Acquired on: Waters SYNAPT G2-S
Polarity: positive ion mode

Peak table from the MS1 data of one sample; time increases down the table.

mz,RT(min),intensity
239.158,9.58,3.3e2
174.143,9.58,3.2e2
237.107,9.58,2.9e2
271.149,9.58,2.8e2
207.133,9.58,2.7e2
299.146,9.58,2.4e2
269.136,9.58,2.3e2
91.047,9.58,2.1e2
163.143,9.58,1.9e2
101.950,9.58,1.7e2
151.069,9.58,1.4e2
219.132,9.58,1.4e2
164.123,9.58,1.2e2
126.953,9.60,2.9e2
265.140,9.60,2.5e2
101.957,9.60,2.4e2
182.130,9.60,2.4e2
181.116,9.60,1.8e2
88.996,9.60,1.6e2
249.144,9.62,3.1e2
469.172,9.62,3.1e2
313.164,9.62,2.4e2
240.090,9.62,2.3e2
114.085,9.62,2.1e2
199.093,9.62,2.0e2
137.089,9.62,1.9e2
138.965,9.67,2.9e2
309.187,9.67,2.1e2
219.099,9.67,1.8e2
257.135,9.68,4.6e2
197.125,9.68,3.5e2
500.393,9.68,3.5e2
235.166,9.68,2.8e2
213.109,9.68,2.4e2
140.062,9.68,2.1e2
198.184,9.68,1.0e2
149.017,9.70,4.3e2
266.150,9.70,3.7e2
131.079,9.70,2.5e2
413.142,9.70,2.3e2
285.099,9.70,1.6e2
484.169,9.70,1.2e2
309.204,9.72,3.6e2
285.293,9.72,3.1e2
163.033,9.72,2.8e2
302.080,9.72,2.5e2
173.128,9.72,2.4e2
284.235,9.75,4.5e2
263.162,9.75,3.1e2
213.105,9.75,3.1e2
228.190,9.75,3.0e2
274.170,9.75,2.9e2
309.182,9.75,2.7e2
268.909,9.75,2.5e2
95.079,9.75,2.2e2
491.299,9.75,2.2e2
102.947,9.75,2.2e2
97.985,9.75,2.2e2
127.973,9.75,2.0e2
223.130,9.75,1.9e2
226.216,9.75,1.6e2
211.127,9.77,3.7e2
309.210,9.77,3.6e2
251.122,9.77,3.4e2
338.344,9.77,2.5e2
175.107,9.77,2.2e2
177.088,9.77,1.9e2
187.121,9.77,1.8e2
225.107,9.77,1.3e2
157.078,9.78,3.8e2
185.110,9.78,3.3e2
121.095,9.78,2.5e2
135.111,9.78,2.4e2
151.917,9.78,2.4e2
235.127,9.78,2.1e2
266.147,9.78,2.0e2
267.155,9.78,1.9e2
471.232,9.80,2.6e2
229.065,9.80,2.6e2
133.095,9.80,2.6e2
253.140,9.80,2.5e2
384.268,9.80,2.3e2
112.960,9.80,2.2e2
271.265,9.80,1.6e2
257.169,9.80,1.6e2
218.107,9.81,4.6e2
284.296,9.81,4.6e2
155.065,9.81,3.4e2
251.160,9.81,2.9e2
265.142,9.81,2.5e2
230.888,9.84,4.5e2
237.142,9.84,3.6e2
234.220,9.84,2.4e2
111.037,9.84,1.9e2
121.034,9.84,1.4e2
165.985,9.90,3.9e2
171.095,9.90,2.8e2
313.199,9.90,2.7e2
109.962,9.90,2.0e2
179.102,9.90,1.9e2
